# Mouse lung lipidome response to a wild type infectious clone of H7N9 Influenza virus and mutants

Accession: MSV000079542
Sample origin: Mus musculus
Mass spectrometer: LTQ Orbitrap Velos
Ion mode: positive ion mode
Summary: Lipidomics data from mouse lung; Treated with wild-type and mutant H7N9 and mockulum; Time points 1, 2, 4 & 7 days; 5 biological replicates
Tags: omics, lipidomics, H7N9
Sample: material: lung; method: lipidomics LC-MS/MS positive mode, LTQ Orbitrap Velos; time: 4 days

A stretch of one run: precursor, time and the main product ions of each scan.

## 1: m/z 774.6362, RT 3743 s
184.0023 100
633.6306 53
731.5654 13
756.6934 7
650.6387 6
390.2429 6

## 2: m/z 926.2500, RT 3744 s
237.1296 100
866.6685 74
239.0426 61
238.0453 55
908.1302 47
909.0685 47
807.6953 17
313.1266 15
741.5803 13
239.9726 13
630.4879 12
207.1721 12
894.2491 12
628.4858 11

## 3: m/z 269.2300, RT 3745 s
251.1989 100
213.1654 45
233.2379 28
189.1992 21
175.1635 20
93.0949 15
177.1491 15
159.1918 14
173.0894 13
199.1280 12
227.1916 12
109.1154 11
161.1304 10
187.1428 10

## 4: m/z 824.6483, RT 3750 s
183.9742 100
683.6478 100
765.6493 47
764.6534 43
641.6302 6
806.8162 5
639.5612 5

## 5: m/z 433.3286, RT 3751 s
275.0794 100
289.0589 99
141.0708 67
127.0233 55
320.9124 44
322.8793 36
293.1118 30
307.1079 22
415.3775 19
148.8975 17
99.0765 13
345.1332 6
424.7427 6
416.1561 6

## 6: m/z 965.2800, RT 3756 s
946.9779 100
947.9635 94
871.8623 44
604.5569 39
906.7139 36
905.7596 32
552.6429 31
929.8860 31
802.6736 29
551.6088 23
627.5946 22
786.1378 21
812.7015 20
603.5002 20

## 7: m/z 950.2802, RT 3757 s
931.9357 100
932.9856 85
616.6208 34
868.9366 31
913.7056 28
615.5649 28
590.5457 27
810.7280 26
578.5066 26
838.8105 26
889.7461 25
890.7578 23
603.5969 21
577.6213 20

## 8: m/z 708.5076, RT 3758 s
551.3259 100
607.3885 64
495.2637 63
184.0723 26
663.4502 16
185.0757 6
708.5090 5

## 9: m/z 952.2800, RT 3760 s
903.3284 100
934.0038 53
934.8806 43
892.6511 29
237.0645 20
865.1285 18
891.8361 15
607.4308 10
769.6934 8
349.1490 8
864.0464 8
498.3993 8
311.1710 7
800.8004 7

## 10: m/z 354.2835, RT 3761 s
103.0576 100
175.0641 69
337.2300 29
336.4163 9

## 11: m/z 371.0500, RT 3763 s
329.0143 100
355.0677 53
259.0877 31
353.1179 25
194.9646 23
241.1835 12
311.0280 12
294.9128 12
147.0166 11
128.9805 9
325.2326 5
313.1551 4
269.0417 4

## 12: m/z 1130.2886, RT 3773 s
355.0512 100
371.0452 98
445.1841 88
372.0789 75
446.2746 62
429.0612 60
356.1470 53
341.0386 51
281.0773 46
430.0896 37
342.1025 35
267.0553 28
519.2422 25
503.1382 23
